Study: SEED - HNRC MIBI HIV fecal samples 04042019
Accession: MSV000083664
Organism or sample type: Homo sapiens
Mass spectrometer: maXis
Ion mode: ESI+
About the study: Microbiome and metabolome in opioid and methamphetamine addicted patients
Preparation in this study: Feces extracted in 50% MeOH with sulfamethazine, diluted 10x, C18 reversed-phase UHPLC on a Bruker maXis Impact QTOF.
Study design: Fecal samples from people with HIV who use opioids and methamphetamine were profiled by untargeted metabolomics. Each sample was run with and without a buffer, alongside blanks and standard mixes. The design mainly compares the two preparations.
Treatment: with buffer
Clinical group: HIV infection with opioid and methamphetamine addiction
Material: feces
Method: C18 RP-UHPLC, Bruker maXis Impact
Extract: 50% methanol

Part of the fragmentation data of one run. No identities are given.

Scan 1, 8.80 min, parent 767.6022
strong (>30%): 357.2885
medium (5-30%): 339.2770 358.2918
weak (<5%): 215.1863 221.1593 261.1927 275.2078 277.2220 321.2663 340.2821 359.2974 713.5703

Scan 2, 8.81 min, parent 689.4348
strong (>30%): 689.4340
weak (<5%): 87.0484 121.0682 133.0912 147.0854 165.0967 203.1213 209.1255 233.1965 234.1998 277.2201 282.1898 311.1935 311.6933 333.2054 333.7041 355.2209 377.2315 399.2474 407.2097 409.2247 451.2434 452.2462 465.2244 553.2794 634.1638 659.4266 659.9154 660.4225 686.9600 687.4604 687.9098

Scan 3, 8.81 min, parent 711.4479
strong (>30%): 711.4459
medium (5-30%): 233.1939 277.2218
weak (<5%): 89.0614 117.0944 121.0675 133.0898 147.0841 149.1027 165.0961 177.1157 259.2089 311.1870 333.2032 355.2205 355.7242 356.2092 377.7353 399.2461 407.2205 408.2243 451.2410 561.3710 583.3777 677.3791 681.4287 681.9315 708.9715 709.4660 709.5025

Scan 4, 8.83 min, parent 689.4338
strong (>30%): 689.4338
weak (<5%): 121.0676 135.0837 147.0847 165.0947 177.1266 209.1231 233.1961 234.2000 259.2193 277.2247 278.2313 289.1792 299.2621 311.1962 311.6908 329.2515 333.2022 334.2059 355.2320 357.2897 363.1823 377.2307 407.2139 451.2377 495.2707 553.2809 572.3324 631.3984 633.1646 659.4243 659.9218 660.4336 686.4802 686.9621 687.4523

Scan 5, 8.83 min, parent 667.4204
strong (>30%): 667.4201
weak (<5%): 121.0684 133.0889 147.0854 149.0998 165.0942 209.1210 233.1954 234.1987 277.2238 278.2234 289.1748 294.2137 311.1938 333.2066 333.7117 355.7266 363.1945 377.2316 407.2187 408.2189 451.2412 465.2223 495.2826 637.4051 637.9125 647.4498 664.4717 664.9396 665.4405

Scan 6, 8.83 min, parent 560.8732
strong (>30%): 560.8726
medium (5-30%): 458.7944 459.3001
weak (<5%): 111.0469 121.1063 123.1183 233.1944 254.2188 298.2425 459.7979 558.3598 558.8651 559.1353 559.3564

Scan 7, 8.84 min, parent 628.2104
strong (>30%): 223.0689 285.0178 355.0789 356.0795 625.4078 626.4095
medium (5-30%): 73.0493 207.0385 224.0686 225.0499 267.0062 268.0044 281.0595 282.0559 286.0200 287.0142 299.0699 300.0717 301.0653 341.0280 357.0796 359.0411 360.0363 371.1104 372.1113 429.1013
weak (<5%): 149.0504 167.0584 227.0448 283.0569 297.0880 342.0276 343.0277 358.0751 373.1113 625.0536

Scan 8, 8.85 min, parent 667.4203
strong (>30%): 667.4197
medium (5-30%): 233.1960
weak (<5%): 87.0473 121.0685 133.0884 147.0840 149.1024 165.0963 209.1251 234.2005 277.2230 278.2275 289.1745 311.1930 311.6910 333.2010 355.2206 355.7279 377.2316 407.2175 451.2428 495.2649 551.3430 553.2743 581.3818 623.3828 637.4048 637.9037 665.4440

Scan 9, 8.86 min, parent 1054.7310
strong (>30%): 1054.7294
medium (5-30%): 254.2191
weak (<5%): 233.1936 255.2240 256.2265 298.2494 299.2484 851.5759 1033.7449 1034.7566 1035.7682 1050.7245

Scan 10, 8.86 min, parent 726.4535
strong (>30%): 726.4534
medium (5-30%): 233.1952 407.2114
weak (<5%): 121.0686 133.0885 147.0828 165.0966 166.0963 193.1264 234.1952 261.2286 277.2239 282.1858 357.2865 451.2436 495.2636 645.4140 645.9158 646.9078 667.4170 669.4373 689.9337 723.9725 724.4588

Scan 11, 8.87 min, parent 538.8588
strong (>30%): 537.3537 538.8582
medium (5-30%): 436.7818
weak (<5%): 282.2848 298.2425 536.3521

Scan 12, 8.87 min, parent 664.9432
strong (>30%): 89.0608 133.0887 165.0948 166.0984 178.1194 233.1969 277.2222 289.1800 311.1921 333.2043 623.3991 637.4094 637.9097 638.4127 661.4423 664.9407
